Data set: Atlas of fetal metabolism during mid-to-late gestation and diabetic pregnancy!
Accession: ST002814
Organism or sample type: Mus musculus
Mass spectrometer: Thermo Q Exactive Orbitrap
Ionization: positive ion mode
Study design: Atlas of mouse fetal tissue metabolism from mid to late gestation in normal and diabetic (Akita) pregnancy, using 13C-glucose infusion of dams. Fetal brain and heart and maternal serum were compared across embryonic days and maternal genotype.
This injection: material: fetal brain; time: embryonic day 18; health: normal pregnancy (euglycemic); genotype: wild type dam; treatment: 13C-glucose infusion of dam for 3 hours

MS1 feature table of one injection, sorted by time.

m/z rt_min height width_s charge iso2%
226.0551 9.35 5.1e4 44 - -
294.1389 9.35 4.3e4 16 - -
240.9243 9.35 3.3e4 25 - -
333.0581 9.35 3.3e4 16 - -
161.1280 9.35 2.1e4 25 - -
319.1598 9.35 2.1e4 13 - -
323.0105 9.35 1.4e4 13 - -
587.0967 9.40 1.6e5 19 1 -
589.0422 9.40 6.8e4 16 1 -
212.1365 9.40 6.0e4 44 - -
681.2101 9.40 4.9e4 45 - -
212.0551 9.40 4.5e4 56 - -
205.1178 9.40 4.4e4 19 - -
142.9477 9.40 4.3e4 25 - -
198.0269 9.40 3.8e4 13 - -
309.1645 9.40 3.4e4 31 - -
665.0363 9.40 3.2e4 16 - -
708.0784 9.40 2.6e4 13 - -
316.0314 9.40 2.4e4 13 - -
502.9842 9.40 2.4e4 16 - -
289.1132 9.40 2.0e4 37 - -
689.2093 9.40 1.9e4 13 - -
765.2030 9.40 1.9e4 13 - -
595.0615 9.40 1.8e4 13 - -
95.0606 9.40 1.3e4 32 - -
586.0932 9.45 1.7e5 19 - -
590.1067 9.45 1.2e5 16 - -
427.0935 9.45 1.1e5 19 - -
212.0777 9.45 4.0e4 111 - -
593.0571 9.45 2.0e4 19 - -
337.1703 9.45 1.9e4 13 - -
231.1156 9.45 1.2e4 41 - -
229.1539 9.45 1.2e4 19 - -
667.2266 9.45 1.2e4 13 - -
164.0912 9.45 1.1e4 38 - -
183.1013 9.45 9.5e3 19 - -
684.2532 9.51 1.1e5 25 1 -
212.0741 9.51 4.9e4 25 - -
595.9333 9.51 4.7e4 38 2 -
725.9234 9.51 4.3e4 22 - -
212.1176 9.51 3.9e4 22 - -
681.4968 9.51 2.8e4 22 - -
386.0455 9.51 2.7e4 19 - -
162.1119 9.51 2.1e4 71 - -
218.1379 9.51 1.2e4 290 - -
139.0498 9.51 1.2e4 181 - -
211.8481 9.51 1.1e4 16 - -
160.1328 9.51 1.0e4 25 - -
256.1645 9.56 1.3e5 608 1 -
260.0521 9.56 1.0e5 22 - -
327.5953 9.56 7.2e4 16 2 -
596.1842 9.56 5.0e4 29 - -
681.0666 9.56 4.9e4 35 - -
596.0592 9.56 4.5e4 41 - -
538.0816 9.56 4.5e4 13 - -
621.9437 9.56 3.9e4 48 - -
605.9774 9.56 3.7e4 22 - -
649.0199 9.56 3.7e4 19 - -
993.7034 9.56 3.6e4 45 - -
681.3533 9.56 3.6e4 42 - -
680.9230 9.56 3.6e4 35 - -
346.1235 9.56 3.4e4 28 - -
426.9897 9.56 3.4e4 29 - -
214.9703 9.56 2.8e4 45 - -
595.8087 9.56 2.4e4 29 - -
680.7800 9.56 2.2e4 26 - -
97.0279 9.56 1.8e4 16 - -
212.0837 9.61 1.8e5 136 - -
139.0175 9.61 1.6e5 65 - -
709.6457 9.61 1.3e5 35 - -
546.9970 9.61 1.1e5 26 1 14
627.9466 9.61 1.1e5 26 1 16
136.0614 9.61 1.1e5 130 - -
828.0868 9.61 9.3e4 52 - -
177.0502 9.61 5.9e4 16 - -
180.0439 9.61 5.0e4 48 - -
586.9743 9.61 4.9e4 22 - -
152.0559 9.61 3.4e4 19 - -
993.5035 9.61 3.3e4 42 - -
912.0010 9.61 3.2e4 13 - -
513.0181 9.61 2.8e4 16 - -
423.1812 9.61 2.7e4 106 - -
589.0076 9.61 2.6e4 19 - -
871.0569 9.61 2.5e4 13 - -
178.0535 9.61 2.4e4 13 - -
649.9281 9.61 2.2e4 22 - -
432.2362 9.61 1.8e4 210 - -
468.0037 9.61 1.8e4 13 - -
244.1896 9.61 1.6e4 496 - -
226.1068 9.61 1.6e4 60 - -
994.1032 9.61 1.5e4 48 - -
186.1120 9.61 1.3e4 32 - -
78.8968 9.61 1.2e4 16 - -
212.0861 9.66 1.8e5 124 - -
319.1123 9.66 1.7e5 16 - -
212.1281 9.66 1.6e5 48 - -
212.0631 9.66 1.2e5 16 - -
621.0658 9.66 1.0e5 38 - -
621.8177 9.66 7.6e4 42 - -
768.0301 9.66 6.8e4 16 1 -
212.0807 9.66 6.7e4 123 - -
551.9508 9.66 5.3e4 26 1 -
207.0050 9.66 5.1e4 19 - -
97.9915 9.66 4.3e4 517 - -
127.0388 9.66 4.1e4 16 - -
274.0134 9.66 3.6e4 19 - -
750.0668 9.66 2.8e4 22 - -
401.2462 9.66 2.5e4 130 - -
176.0371 9.66 2.2e4 13 - -
417.1599 9.66 2.2e4 19 - -
98.9844 9.66 2.1e4 13 - -
282.0758 9.66 1.8e4 13 - -
78.8809 9.66 1.4e4 19 - -
78.9127 9.66 1.2e4 13 - -
236.1119 9.66 1.2e4 28 - -
710.3618 9.72 1.6e5 42 - -
284.0825 9.72 8.4e4 19 - -
212.1759 9.72 7.3e4 29 - -
827.9200 9.72 6.6e4 45 3 -
212.0513 9.72 5.0e4 61 - -
262.1384 9.72 5.0e4 19 - -
596.3097 9.72 4.9e4 29 - -
281.0726 9.72 4.9e4 16 - -
267.0559 9.72 4.9e4 16 - -
790.0026 9.72 3.6e4 13 - -
521.0646 9.72 3.1e4 13 - -
472.1232 9.72 2.7e4 16 - -
244.0289 9.72 2.7e4 13 - -
484.2748 9.72 2.7e4 22 - -
231.0354 9.72 2.5e4 13 - -
828.7554 9.72 2.4e4 52 - -
462.1924 9.72 2.4e4 35 - -
503.1020 9.72 2.3e4 13 - -
145.0967 9.72 2.2e4 48 - -
249.0456 9.72 2.1e4 13 - -
304.0780 9.72 2.0e4 32 - -
719.0879 9.72 1.8e4 29 - -
270.1801 9.72 1.1e4 29 - -
283.0178 9.77 1.4e5 22 1 -
744.0801 9.77 8.3e4 19 1 -
290.1446 9.77 7.9e4 16 - -
277.1019 9.77 7.5e4 16 - -
828.4208 9.77 6.1e4 52 - -
710.6482 9.77 5.5e4 29 - -
386.2304 9.77 4.8e4 23 - -
265.0550 9.77 4.2e4 38 - -
221.1485 9.77 3.3e4 22 - -
320.1078 9.77 3.1e4 16 - -
710.7911 9.77 3.0e4 26 - -
993.3027 9.77 2.9e4 55 - -
993.9030 9.77 2.8e4 26 - -
372.5432 9.77 2.3e4 13 - -
567.9677 9.77 1.6e4 19 - -
118.0684 9.77 1.2e4 175 - -
276.1544 9.82 8.4e4 19 - -
710.5050 9.82 8.2e4 35 - -
228.1951 9.82 6.0e4 564 - -
304.1601 9.82 5.6e4 16 - -
88.0383 9.82 4.0e4 10 - -
360.1485 9.82 2.1e4 16 - -
176.1407 9.82 1.6e4 22 - -
305.0823 9.88 1.3e5 19 - -
812.0908 9.88 1.0e5 16 1 -
305.2367 9.88 7.2e4 16 - -
834.0624 9.88 6.2e4 16 1 -
133.1243 9.88 5.9e4 26 - -
565.1256 9.88 4.5e4 16 - -
587.1076 9.88 3.7e4 16 - -
212.0541 9.88 2.8e4 36 - -
827.7524 9.88 2.6e4 32 - -
452.1492 9.88 2.4e4 19 - -
679.2045 9.88 2.1e4 19 - -
175.1182 9.88 1.5e4 19 - -
322.1229 9.93 1.5e5 16 - -
488.1619 9.93 1.2e5 19 1 -
263.0863 9.93 1.2e5 19 - -
612.1782 9.93 1.1e5 19 1 -
350.1542 9.93 1.0e5 19 - -
88.0389 9.93 9.0e4 13 - -
446.1151 9.93 8.8e4 19 - -
158.0440 9.93 8.3e4 19 - -
424.1543 9.93 7.4e4 19 - -
547.1625 9.93 7.2e4 19 - -
313.1743 9.93 5.1e4 349 - -
269.0758 9.93 5.1e4 16 - -
70.2408 9.93 5.0e4 16 - -
76.2734 9.93 4.2e4 16 - -
241.0806 9.93 3.9e4 16 - -
447.0371 9.93 3.4e4 16 - -
451.1653 9.93 3.2e4 19 - -
363.1490 9.93 2.9e4 16 - -
394.1439 9.93 2.9e4 23 - -
384.0696 9.93 2.7e4 13 - -
246.1327 9.93 2.3e4 230 - -
84.0446 9.93 2.0e4 32 - -
327.0589 9.93 2.0e4 13 - -
378.1488 9.93 1.9e4 13 - -
217.0812 9.93 1.7e4 32 - -
128.0703 9.93 1.4e4 64 - -
224.1275 9.93 1.4e4 96 - -
277.1981 9.93 1.0e4 255 - -
212.0590 9.99 1.1e5 66 - -
152.0468 9.99 1.0e5 928 - -
192.0497 9.99 9.4e4 16 - -
212.1308 9.99 8.5e4 23 - -
290.0970 9.99 7.9e4 29 - -
252.1432 9.99 5.6e4 612 - -
349.0606 9.99 5.4e4 19 - -
368.0929 9.99 3.3e4 19 - -
237.1952 9.99 3.1e4 530 - -
204.0265 9.99 2.5e4 16 - -
425.0431 9.99 1.9e4 29 - -
299.3044 9.99 1.9e4 61 - -
115.0946 9.99 1.1e4 159 - -
151.0862 9.99 1.0e4 147 - -
157.0733 9.99 8.9e3 36 - -
186.9997 10.04 5.9e4 23 - -
212.1169 10.04 5.4e4 30 - -
426.0056 10.04 2.8e4 16 - -
248.1692 10.04 2.6e4 137 - -
340.0791 10.04 2.1e4 16 - -
291.0811 10.09 1.4e5 16 - -
617.1526 10.09 4.4e4 13 - -
554.1400 10.09 3.9e4 19 - -
74.0969 10.09 2.6e4 46 - -
206.0546 10.09 1.2e4 39 - -
112.0505 10.09 1.0e4 137 - -
238.0370 10.15 1.1e5 16 - -
144.9817 10.15 8.8e4 456 - -
309.1643 10.15 8.0e4 23 - -
212.0110 10.15 7.9e4 39 - -
382.1988 10.15 6.1e4 36 - -
212.0745 10.15 5.8e4 36 - -
669.0764 10.15 5.3e4 16 1 65
146.1647 10.15 4.9e4 20 - -
313.0628 10.15 3.5e4 16 - -
330.0716 10.15 3.3e4 137 - -
657.1221 10.15 3.2e4 20 - -
824.2425 10.15 2.2e4 13 - -
400.1451 10.15 1.5e4 20 - -
202.1066 10.15 1.3e4 284 - -
236.1118 10.15 1.1e4 140 - -
201.1118 10.15 1.1e4 143 - -
202.1434 10.15 1.0e4 140 - -
439.2091 10.15 9.8e3 16 - -
170.1283 10.15 9.4e3 13 - -
250.0499 10.20 9.3e4 30 - -
651.1087 10.20 3.6e4 20 - -
537.0970 10.20 3.3e4 17 - -
70.5705 10.20 1.7e4 13 - -
754.1748 10.20 1.6e4 13 - -
749.0764 10.20 1.5e4 13 - -
186.1119 10.20 9.2e3 133 - -
355.0174 10.26 1.8e5 20 1 -
372.0439 10.26 7.2e4 20 - -
277.1018 10.26 7.1e4 16 - -
590.0870 10.26 7.1e4 20 1 -
746.0951 10.26 4.6e4 20 1 -
300.1906 10.26 3.9e4 30 - -
376.9993 10.26 3.7e4 20 - -
380.0741 10.26 2.9e4 17 - -
556.1353 10.26 1.5e4 17 - -
89.1076 10.26 1.2e4 13 - -
375.2220 10.31 5.9e4 17 - -
188.1150 10.31 5.6e4 17 - -
301.1511 10.31 4.3e4 20 - -
733.1045 10.31 4.2e4 23 1 -
612.1250 10.31 2.5e4 17 - -
204.1468 10.31 2.2e4 23 - -
317.1530 10.31 1.2e4 68 - -
104.0945 10.37 1.2e5 13 - -
104.0792 10.37 8.5e4 27 - -
711.1239 10.37 7.9e4 17 1 16
245.0759 10.37 3.6e4 17 - -
104.1136 10.37 2.7e4 13 - -
285.0683 10.37 2.4e4 17 - -
332.0523 10.37 1.3e4 127 - -
118.0717 10.37 6.6e3 20 - -
248.0755 10.42 8.5e4 17 - -
249.0708 10.42 5.1e4 21 - -
164.9200 10.42 2.3e4 20 - -
148.0963 10.42 2.2e4 123 - -
244.0227 10.42 2.0e4 20 - -
176.9610 10.42 1.8e4 20 - -
104.1183 10.48 1.1e5 34 - -
142.9382 10.48 8.2e4 20 - -
104.0966 10.48 3.0e4 48 - -
137.9830 10.48 2.7e4 20 - -
183.9646 10.48 1.8e4 14 - -
198.9427 10.48 1.7e4 20 - -
224.9780 10.48 1.5e4 14 - -
260.0004 10.48 1.4e4 14 - -
397.1010 10.48 1.4e4 20 - -
158.9120 10.48 1.4e4 14 - -
354.0244 10.48 1.2e4 17 - -
262.8961 10.48 9.9e3 14 - -
300.9729 10.48 9.5e3 14 - -
129.1271 10.48 8.1e3 34 - -
104.0950 10.54 1.0e5 27 - -
104.1036 10.54 7.3e4 14 - -
104.1218 10.54 2.6e4 21 - -
104.0912 10.54 2.0e4 61 - -
338.0291 10.54 1.6e4 14 - -
108.0807 10.54 6.4e3 21 - -
110.0600 10.54 6.0e3 21 - -
212.1791 10.60 2.9e4 44 - -
117.1021 10.60 2.8e4 31 - -
104.1005 10.60 2.6e4 31 - -
206.1516 10.60 2.0e4 27 - -
212.1728 10.60 1.5e4 52 - -
227.1995 10.60 6.6e3 24 - -
547.9697 10.65 1.3e5 24 1 13
466.0118 10.65 8.5e4 28 1 -
523.9698 10.65 8.2e4 28 1 -
265.1108 10.65 7.0e4 38 1 -
506.9419 10.65 4.8e4 24 1 27
104.0780 10.65 2.7e4 51 - -
604.9184 10.65 1.9e4 24 - -
528.9396 10.65 1.8e4 31 - -
487.9946 10.65 1.6e4 31 - -
507.0268 10.65 1.5e4 24 - -
152.0558 10.65 1.4e4 24 - -
170.1283 10.65 7.0e3 17 - -
210.0604 10.71 1.7e5 20 - -
484.9738 10.71 1.3e5 24 1 -
506.9567 10.71 8.1e4 28 - -
212.0680 10.71 7.1e4 20 - -
211.0638 10.71 6.9e4 17 - -
564.9962 10.71 3.0e4 28 - -
213.0703 10.71 2.3e4 20 - -
524.9536 10.71 2.1e4 28 - -
563.9471 10.71 1.8e4 20 - -
569.9518 10.71 1.8e4 28 - -
205.1290 10.71 1.7e4 28 - -
541.9801 10.71 1.5e4 20 - -
626.9016 10.71 1.4e4 24 - -
528.9231 10.71 1.3e4 27 - -
257.0324 10.71 1.3e4 21 - -
655.1167 10.71 1.2e4 20 - -
927.9974 10.71 1.2e4 14 - -
698.9690 10.71 8.9e3 13 - -
217.0222 10.77 1.4e5 24 - -
216.0187 10.77 1.3e5 20 - -
297.0557 10.77 6.6e4 27 - -
230.9895 10.77 5.1e4 20 - -
218.0254 10.77 5.0e4 24 - -
606.0823 10.77 4.4e4 20 1 -
299.0621 10.77 2.8e4 24 - -
236.9975 10.77 2.8e4 27 - -
298.0590 10.77 2.7e4 27 - -
232.9963 10.77 2.3e4 24 - -
256.0292 10.77 2.0e4 27 - -
231.9924 10.77 1.8e4 17 - -
219.0292 10.77 1.7e4 21 - -
608.0887 10.77 1.6e4 17 - -
609.0921 10.77 1.6e4 17 - -
385.0662 10.77 1.5e4 14 - -
296.0966 10.77 1.5e4 13 - -
193.0338 10.77 1.2e4 13 - -
612.1019 10.77 1.1e4 13 - -
224.0755 10.77 1.1e4 17 - -
274.0395 10.77 1.1e4 17 - -
238.0008 10.77 1.1e4 24 - -
258.0360 10.77 1.1e4 17 - -
300.0652 10.77 1.0e4 17 - -
239.0039 10.77 1.0e4 24 - -
104.0825 10.77 7.2e3 27 - -
150.0263 10.77 6.5e3 31 - -
212.0105 10.83 4.3e4 52 - -
264.0705 10.83 4.0e4 21 - -
368.0397 10.83 3.8e4 21 - -
286.0523 10.83 1.8e4 14 - -
390.0216 10.83 1.2e4 14 - -
218.1494 10.83 1.1e4 17 - -
299.0530 10.83 7.9e3 13 - -
243.0254 10.88 1.0e4 17 - -
406.1442 10.94 6.1e4 17 - -
243.1366 10.94 2.4e4 143 - -
342.0056 10.94 1.8e4 31 - -
347.0222 10.94 1.7e4 27 - -
278.0110 10.94 1.4e4 38 - -
507.9604 10.94 1.2e4 38 - -
344.0121 10.94 1.2e4 34 - -
343.0083 10.94 1.2e4 21 - -
617.8196 10.94 1.0e4 51 - -
197.1530 10.94 8.2e3 34 - -
104.0591 10.94 8.1e3 100 - -
152.0702 10.94 7.8e3 104 - -
392.2860 10.94 6.6e3 27 - -
86.0604 11.00 1.2e5 34 - -
298.1862 11.00 1.2e5 34 1 -
212.1305 11.00 5.5e4 24 - -
322.9914 11.00 3.4e4 31 - -
250.0372 11.00 2.6e4 62 - -
527.0322 11.00 2.2e4 17 - -
340.0616 11.00 2.0e4 24 - -
505.9729 11.00 1.9e4 21 - -
212.1197 11.00 1.4e4 55 - -
270.1801 11.00 1.2e4 114 - -
203.0520 11.00 8.8e3 14 - -
